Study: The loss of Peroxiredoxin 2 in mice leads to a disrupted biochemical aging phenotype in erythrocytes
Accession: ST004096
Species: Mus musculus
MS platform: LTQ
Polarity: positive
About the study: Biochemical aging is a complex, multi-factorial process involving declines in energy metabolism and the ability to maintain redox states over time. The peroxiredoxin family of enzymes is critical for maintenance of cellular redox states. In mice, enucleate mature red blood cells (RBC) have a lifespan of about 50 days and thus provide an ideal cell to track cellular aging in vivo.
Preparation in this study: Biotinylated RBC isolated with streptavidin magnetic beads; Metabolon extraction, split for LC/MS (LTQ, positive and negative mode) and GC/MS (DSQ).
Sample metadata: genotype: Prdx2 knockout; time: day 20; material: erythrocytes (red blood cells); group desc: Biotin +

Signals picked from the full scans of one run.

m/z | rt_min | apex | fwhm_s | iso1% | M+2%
509.3 | 6.12 | 1.5e4 | 4 | - | -
773.3 | 6.12 | 1.3e4 | 2 | - | -
864.4 | 6.12 | 1.2e4 | 4 | - | -
752.7 | 6.12 | 1.2e4 | 3 | - | -
653.3 | 6.12 | 1.2e4 | 5 | - | -
443.3 | 6.12 | 1.2e4 | 2 | - | -
614.3 | 6.12 | 1.1e4 | 6 | - | -
141.2 | 6.12 | 1.0e4 | 7 | - | -
868.4 | 6.12 | 1.0e4 | 3 | - | -
159.2 | 6.12 | 9.8e3 | 10 | - | -
118.2 | 6.12 | 9.3e3 | 7 | - | -
646.5 | 6.12 | 3.5e4 | 4 | 63 | -
334.9 | 6.12 | 2.7e4 | 2 | - | -
852.7 | 6.12 | 2.6e4 | 6 | - | -
218.2 | 6.12 | 2.6e4 | 7 | - | -
309.1 | 6.12 | 2.2e4 | 3 | - | -
776.5 | 6.12 | 2.2e4 | 4 | 67 | -
361.8 | 6.12 | 2.1e4 | 3 | - | -
857.3 | 6.12 | 2.0e4 | 1 | - | -
904.3 | 6.12 | 2.0e4 | 6 | 71 | -
380.1 | 6.12 | 1.9e4 | 2 | - | -
608.1 | 6.12 | 1.9e4 | 3 | - | -
315.1 | 6.12 | 1.9e4 | 5 | - | -
850.8 | 6.12 | 1.7e4 | 3 | - | -
372.4 | 6.12 | 1.7e4 | 7 | - | -
381.3 | 6.12 | 1.6e4 | 2 | - | -
287.0 | 6.12 | 1.4e4 | 4 | - | -
915.4 | 6.12 | 1.4e4 | 3 | - | -
538.2 | 6.12 | 1.2e4 | 5 | - | -
274.2 | 6.12 | 1.2e4 | 3 | - | -
659.5 | 6.13 | 4.6e4 | 2 | 66 | -
503.2 | 6.13 | 3.8e4 | 5 | - | -
800.5 | 6.13 | 3.5e4 | 3 | - | -
296.1 | 6.13 | 3.4e4 | 20 | - | -
648.1 | 6.13 | 3.0e4 | 2 | - | -
718.4 | 6.13 | 2.8e4 | 6 | - | -
847.5 | 6.13 | 2.7e4 | 4 | - | -
257.1 | 6.13 | 2.4e4 | 27 | - | -
189.0 | 6.13 | 2.4e4 | 14 | - | -
237.3 | 6.13 | 1.9e4 | 3 | - | -
